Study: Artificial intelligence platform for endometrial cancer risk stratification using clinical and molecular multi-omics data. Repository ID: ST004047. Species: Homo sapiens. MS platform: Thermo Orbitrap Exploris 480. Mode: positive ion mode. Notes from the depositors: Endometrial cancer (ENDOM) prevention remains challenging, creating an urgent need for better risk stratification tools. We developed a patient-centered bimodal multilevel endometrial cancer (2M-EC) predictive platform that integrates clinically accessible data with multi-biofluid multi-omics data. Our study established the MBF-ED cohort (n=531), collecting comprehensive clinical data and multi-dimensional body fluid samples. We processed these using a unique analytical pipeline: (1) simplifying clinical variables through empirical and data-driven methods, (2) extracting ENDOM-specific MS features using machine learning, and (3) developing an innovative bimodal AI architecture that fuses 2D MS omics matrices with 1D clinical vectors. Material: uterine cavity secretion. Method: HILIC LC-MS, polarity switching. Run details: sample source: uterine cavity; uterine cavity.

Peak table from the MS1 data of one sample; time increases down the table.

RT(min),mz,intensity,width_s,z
4.65,85.028,1.4e6,2,-
4.65,302.064,1.2e6,13,1
4.65,299.139,6.0e5,6,-
4.65,210.095,5.5e5,7,-
4.65,257.150,5.2e5,7,-
4.66,82.065,7.8e5,25,-
4.66,314.139,6.0e5,5,-
4.66,253.109,5.8e5,8,2
4.66,254.118,5.6e5,5,1
4.66,163.087,4.4e5,5,-
4.66,290.196,4.2e5,7,-
4.66,254.108,4.1e5,5,-
4.67,297.155,1.4e6,5,-
4.67,314.181,6.4e5,5,-
4.67,170.081,5.2e5,8,-
4.67,174.039,4.7e5,7,-
4.67,403.084,4.1e5,5,-
4.68,192.066,5.0e6,7,1
4.68,209.092,4.5e6,7,-
4.68,319.136,4.1e6,6,1
4.68,335.110,2.7e6,5,1
4.68,94.065,2.0e6,7,-
4.68,253.056,1.0e6,7,-
4.68,136.076,9.9e5,7,-
4.68,292.133,7.7e5,7,1
4.68,254.137,6.9e5,6,-
4.68,72.081,5.7e5,17,-
4.68,120.044,5.5e5,6,-
4.68,344.036,5.5e5,7,-
4.69,174.055,8.0e5,7,1
4.69,589.172,4.9e5,5,1
4.69,365.128,4.7e5,6,-
4.69,368.229,4.6e5,4,-
4.69,269.030,4.1e5,7,-
4.71,85.028,3.8e6,6,1
4.71,379.136,3.7e6,5,1
4.71,363.162,3.3e6,6,1
4.71,284.099,2.8e6,7,1
4.71,173.081,1.7e6,7,1
4.71,197.176,1.5e6,10,-
4.71,358.207,1.1e6,6,1
4.71,328.063,1.1e6,7,1
4.71,175.119,9.3e5,17,-
4.71,665.423,8.2e5,4,-
4.71,341.181,7.7e5,6,-
4.71,709.449,5.9e5,5,1
4.71,288.254,5.6e5,21,-
4.71,260.107,5.2e5,7,-
4.71,112.062,4.9e5,15,-
4.71,628.499,4.7e5,3,-
4.71,246.095,4.2e5,8,-
4.72,104.107,2.6e6,6,1
4.72,311.269,1.8e6,9,1
4.72,274.202,1.1e6,5,1
4.72,227.187,8.4e5,9,-
4.72,456.332,8.2e5,5,1
4.72,820.599,6.6e5,8,-
4.72,601.471,5.2e5,5,-
4.72,547.218,5.0e5,5,1
4.72,864.625,4.0e5,8,-
4.73,220.108,4.6e5,41,-
4.74,655.237,2.2e6,5,1
4.74,671.211,9.6e5,6,1
4.74,192.040,7.4e5,8,-
4.74,385.207,6.4e5,6,1
4.74,70.362,3.8e5,5,-
4.75,176.066,3.3e6,7,1
4.75,423.162,2.4e6,6,1
4.76,275.111,3.4e6,7,1
4.76,407.189,2.4e6,5,1
4.76,467.189,2.2e6,5,1
4.76,200.176,9.0e5,7,1
4.76,253.128,8.9e5,7,-
4.76,183.076,5.0e5,10,-
4.76,615.244,4.5e5,5,1
4.77,451.215,1.7e6,5,1
4.77,511.215,1.7e6,5,-
4.77,402.233,1.5e6,7,-
4.77,291.084,1.4e6,7,-
4.77,495.241,1.3e6,5,1
4.77,539.267,7.1e5,5,1
4.77,617.180,5.7e5,17,-
4.77,310.133,4.3e5,7,-
4.79,293.047,4.3e6,5,1
4.79,220.118,3.3e6,6,1
4.79,158.118,2.8e6,8,1
4.79,277.073,2.4e6,5,1
4.79,446.259,2.0e6,5,1
4.79,192.123,1.3e6,11,1
4.79,242.100,1.2e6,6,-
4.79,647.271,1.2e6,5,1
4.79,304.212,9.2e5,11,-
4.79,555.241,8.0e5,6,1
4.79,202.107,6.6e5,6,-
4.79,381.182,4.1e5,4,-
4.80,211.101,2.3e6,5,1
4.80,490.286,1.9e6,5,1
4.80,534.312,1.7e6,6,1
4.80,599.268,5.2e5,6,-
4.80,583.294,4.1e5,5,-
4.82,85.076,4.1e6,5,1
4.82,864.625,1.1e6,4,1
4.82,760.580,1.1e6,4,1
4.82,672.526,9.5e5,4,-
4.82,584.473,7.8e5,6,1
4.82,373.306,5.7e5,6,-
4.82,753.475,5.7e5,4,-
4.82,111.092,4.0e5,13,-
4.82,451.363,3.9e5,5,-
4.83,130.097,3.6e6,6,1
4.83,644.494,2.8e6,4,1
4.83,600.468,2.8e6,4,1
4.83,688.520,2.6e6,4,1
4.83,732.547,2.4e6,4,1
4.83,556.442,2.4e6,4,1
4.83,776.573,2.0e6,4,1
4.83,512.416,1.7e6,3,1
4.83,578.338,1.5e6,5,1
4.83,820.599,1.5e6,4,1
4.83,112.087,1.5e6,6,-
4.83,274.165,1.0e6,5,1
4.83,716.552,8.6e5,4,-
4.83,709.450,7.7e5,3,-
4.83,628.500,7.7e5,4,-
4.83,577.371,7.7e5,4,1
4.83,665.423,7.1e5,4,-
4.83,621.397,6.9e5,3,-
4.83,908.651,6.6e5,4,1
4.83,533.345,6.3e5,4,1
4.83,540.447,5.6e5,4,-
4.83,363.310,5.4e5,4,-
4.83,418.143,5.0e5,5,1
4.83,489.319,4.7e5,5,-
4.83,643.294,4.2e5,5,-
4.83,429.318,4.0e5,5,-
4.84,231.084,4.6e6,4,1
4.84,326.255,2.7e6,6,1
4.84,70.065,1.5e6,5,1
4.84,622.364,1.2e6,5,1
4.84,468.389,1.1e6,3,1
4.84,299.244,8.7e5,6,1
4.84,247.058,8.3e5,4,-
4.84,424.363,4.7e5,3,-
4.84,287.244,4.7e5,30,-
4.84,188.176,4.3e5,41,-
4.84,202.119,4.0e5,5,-
4.85,84.081,3.9e6,13,-
4.85,666.391,8.8e5,5,1
4.85,228.011,4.6e5,7,-
4.86,130.086,3.7e6,6,1
4.86,710.417,7.4e5,5,1
4.86,244.177,6.4e5,4,-
4.86,273.193,4.6e5,3,-
4.86,261.192,3.9e5,3,-
4.87,283.163,1.4e6,4,1
4.87,243.985,5.2e5,6,-
4.87,754.442,4.0e5,5,1
4.88,273.122,1.8e6,7,1
4.88,261.181,1.6e6,3,-
4.88,182.058,5.4e5,5,-
4.88,216.171,4.4e5,4,-
4.89,74.097,1.1e6,9,-
4.91,732.547,2.0e6,3,-
4.91,556.442,1.8e6,3,-
4.91,776.572,1.6e6,3,-
4.91,665.423,6.0e5,3,-
4.92,104.099,6.2e5,15,-
4.93,104.102,2.5e6,13,-
4.93,203.082,4.3e5,7,-
4.94,247.202,9.8e5,7,-
4.94,104.098,5.3e5,3,-
4.95,104.101,1.3e6,5,-
4.95,577.371,5.7e5,6,-
4.95,797.501,4.5e5,10,-
4.96,644.494,2.0e6,3,1
4.96,688.520,2.0e6,3,1
4.96,600.468,1.7e6,3,1
4.96,556.442,1.6e6,3,-
4.96,732.547,1.6e6,3,1
4.96,512.416,1.3e6,3,-
4.96,776.573,1.2e6,3,1
4.96,820.599,9.7e5,3,-
4.96,468.390,8.3e5,3,-
4.97,183.063,6.2e5,9,-
4.98,276.181,3.1e6,6,1
4.98,104.113,9.0e5,7,-
4.98,204.044,4.0e5,5,-
4.98,104.121,3.8e5,5,-
4.99,615.124,5.6e5,9,1
5.02,105.104,1.7e6,15,-
5.03,330.060,1.0e6,6,-
5.06,133.032,4.4e6,7,1
5.06,104.053,1.8e6,5,-
5.06,85.028,9.7e5,3,-
5.06,194.022,4.9e5,7,-
5.06,180.049,3.9e5,7,-
5.07,102.055,4.2e5,15,-
5.08,484.211,7.7e5,5,1
5.08,158.067,4.7e5,11,-
5.09,139.050,1.0e6,5,-
5.09,159.065,6.6e5,7,-
5.09,240.121,4.3e5,6,-
5.09,628.499,4.0e5,3,-
5.11,84.044,2.7e6,2,-
5.11,85.029,1.3e6,4,-
5.12,615.179,8.0e5,9,-
5.12,322.055,7.7e5,9,-
5.12,104.113,7.4e5,3,-
5.13,206.040,1.3e6,5,-
5.13,307.044,8.3e5,11,1
5.13,104.112,7.1e5,11,-
5.13,222.014,5.1e5,5,-
5.14,130.050,4.9e6,4,-
5.16,262.038,7.0e5,5,-
5.16,231.001,6.5e5,3,-
5.17,843.869,4.8e6,4,1
5.17,116.071,4.0e6,9,-
5.17,859.843,3.9e6,3,1
5.17,145.050,1.3e6,9,1
5.17,982.956,7.9e5,3,1
5.17,803.876,7.6e5,7,1
5.17,363.090,6.0e5,7,1
5.17,91.321,5.5e5,7,-
5.17,379.064,4.8e5,7,-
5.18,169.986,1.4e6,3,-
5.18,968.885,1.0e6,3,-
5.18,187.037,6.7e5,6,-
5.18,246.095,5.8e5,3,-
5.18,209.019,5.1e5,3,-
5.18,185.960,4.3e5,3,-
5.18,228.054,4.2e5,7,-
5.20,269.161,1.6e6,6,1
5.20,104.102,1.2e6,7,-
5.20,795.059,7.0e5,3,-
5.21,946.902,2.6e6,5,1
5.21,150.077,1.4e6,9,1
5.21,286.122,1.2e6,6,-
5.21,242.132,8.5e5,6,-
5.21,126.015,7.4e5,5,-
5.22,113.000,1.9e6,6,-
5.22,122.081,1.2e6,10,-
5.22,499.251,5.8e5,4,1
5.23,876.109,2.8e6,6,-
5.23,376.051,1.7e6,7,-
5.23,753.092,9.4e5,7,-
5.23,1143.165,7.5e5,7,1
5.23,539.022,6.3e5,10,-
5.23,183.077,5.7e5,7,-
5.23,502.068,5.4e5,7,-
5.23,950.607,4.9e5,7,1
5.23,814.104,4.7e5,6,1
5.23,86.060,4.0e5,16,-
5.23,260.150,3.8e5,7,-
5.23,888.099,3.8e5,7,1
5.24,206.102,2.1e6,7,-
5.24,523.048,1.7e6,15,1
5.24,128.026,1.2e6,8,-
5.24,878.107,9.5e5,7,-
5.24,188.092,6.2e5,8,-
5.24,167.049,6.0e5,7,-
5.24,751.596,5.3e5,5,1
5.24,230.096,4.9e5,6,-
5.24,1127.139,4.9e5,6,-
5.24,273.019,4.4e5,12,-
5.24,1018.151,3.9e5,6,1
5.24,202.094,3.8e5,6,-
5.25,328.139,5.0e5,5,-
5.25,88.039,4.4e5,7,-
5.26,688.587,8.2e5,5,1
5.26,253.033,5.2e5,7,-
5.26,1012.116,4.1e5,6,2
5.26,824.593,4.0e5,8,-
5.26,178.107,3.8e5,10,-
5.27,501.066,4.3e6,7,-
5.27,626.080,4.1e6,7,1
5.27,751.095,3.2e6,6,1
5.27,72.081,2.2e6,3,-
5.27,1001.124,2.1e6,6,1
5.27,127.021,1.4e6,7,-
5.27,877.110,1.1e6,6,-
5.27,813.602,1.1e6,5,1
5.27,398.033,1.0e6,14,-
5.27,104.103,9.6e5,4,-
5.27,938.617,7.9e5,6,2
5.27,503.061,7.6e5,7,-
5.27,1126.140,6.6e5,6,-
5.27,127.019,5.9e5,7,-
5.27,876.610,5.2e5,5,-
5.27,1063.632,5.0e5,3,2
5.27,949.608,4.7e5,7,2
5.27,1013.115,4.6e5,5,-
5.27,793.456,4.6e5,5,1
5.27,776.075,4.3e5,10,-
5.27,1128.136,4.1e5,6,-
5.27,825.592,3.8e5,6,-
5.28,383.138,2.2e6,7,1
5.28,148.004,1.0e6,15,-
5.28,339.149,7.8e5,7,1
5.28,194.049,6.9e5,7,-
5.28,438.235,6.0e5,5,-
5.28,887.100,5.1e5,7,2
5.28,258.127,4.8e5,11,-
5.29,228.098,2.8e6,5,1
5.29,91.054,1.4e6,3,-
5.29,1023.106,6.5e5,9,-
5.31,160.097,4.9e6,9,1
5.31,128.071,1.3e6,15,-
5.31,112.051,9.7e5,16,-
5.31,240.135,7.8e5,13,-
5.31,789.050,4.7e5,9,-
5.31,80.050,4.0e5,11,-
5.32,147.044,2.3e6,7,-
5.32,340.198,9.8e5,5,1
5.32,153.033,9.2e5,10,-
5.32,141.066,8.4e5,7,-
5.32,138.055,6.8e5,9,-
5.32,176.092,4.8e5,7,-
5.32,150.112,4.1e5,15,-
5.33,104.071,3.7e6,3,1
5.33,112.087,1.7e6,9,-
5.33,319.140,1.5e6,5,1
5.33,148.097,5.9e5,9,-
5.34,95.049,9.4e5,7,-
5.34,198.087,7.3e5,8,-
5.34,104.112,5.8e5,9,-
5.34,610.316,4.5e5,4,-
5.35,123.044,4.1e6,7,1
5.35,119.049,2.5e6,6,-
5.35,183.085,1.9e6,6,-
5.35,91.054,1.4e6,5,-
5.35,166.058,1.1e6,7,-
5.35,795.059,8.9e5,9,-
5.35,114.055,6.0e5,14,-
5.35,175.054,5.6e5,7,-
5.35,743.430,5.3e5,7,1
5.35,239.107,5.0e5,5,-
5.35,174.113,4.6e5,7,-
5.36,186.087,2.5e6,5,1
5.36,217.118,2.3e6,7,-
5.36,339.059,2.2e6,6,1
5.36,326.182,9.5e5,5,-
5.36,268.127,8.5e5,7,-
5.36,284.100,4.7e5,9,-
5.36,627.326,4.3e5,5,1
5.36,282.107,3.9e5,6,-
5.37,268.105,2.8e6,6,1
5.37,361.041,2.1e6,5,1
5.37,97.029,1.2e6,6,-
5.37,307.044,1.1e6,8,1
5.37,468.389,7.5e5,3,-
5.37,228.135,7.1e5,12,-
5.37,261.088,6.6e5,4,-
5.37,277.062,5.9e5,5,-
5.37,247.094,4.8e5,14,-
5.37,159.076,4.5e5,7,-
5.37,227.065,4.3e5,7,-
5.37,246.145,4.2e5,6,-
5.37,244.080,3.9e5,7,-
5.38,616.177,1.7e6,15,1
5.38,379.064,1.4e6,9,1
5.38,291.070,8.3e5,11,-
5.38,752.391,6.8e5,5,1
5.38,304.100,6.0e5,7,-
5.38,938.966,5.9e5,7,-
5.38,339.164,4.9e5,5,-
5.38,814.880,4.1e5,4,2
5.40,104.071,3.8e6,5,-
5.40,843.869,2.0e6,7,1
5.40,253.080,1.9e6,8,1
5.40,211.069,1.4e6,5,-
5.40,128.071,1.4e6,5,-
5.40,301.118,6.2e5,5,1
5.40,168.066,4.8e5,9,-
5.40,239.100,4.7e5,6,-
5.40,140.068,4.7e5,7,-
5.40,860.847,4.3e5,7,-
5.40,348.164,3.8e5,3,-
5.41,263.074,1.8e6,7,-
5.41,269.054,1.1e6,8,-
5.41,384.068,8.6e5,5,-
5.41,672.441,7.6e5,5,1
5.41,246.095,6.0e5,9,-
5.41,235.069,4.9e5,6,-
5.41,359.125,4.9e5,6,-
5.41,286.090,4.2e5,7,-
5.42,127.098,2.4e6,15,-
5.42,681.277,1.5e6,6,1
5.42,203.053,1.0e6,6,-
5.42,496.288,7.3e5,4,-
5.42,123.055,4.3e5,11,-
5.42,316.137,3.9e5,6,-
5.43,175.119,3.0e6,11,-
5.43,112.087,2.4e6,7,-
5.43,859.843,2.2e6,8,-
5.43,244.112,1.5e6,6,1
5.43,186.074,1.5e6,5,-
5.43,213.028,1.4e6,3,-
5.43,276.181,1.4e6,5,-
5.43,162.113,1.3e6,5,-
5.43,243.095,1.3e6,3,-
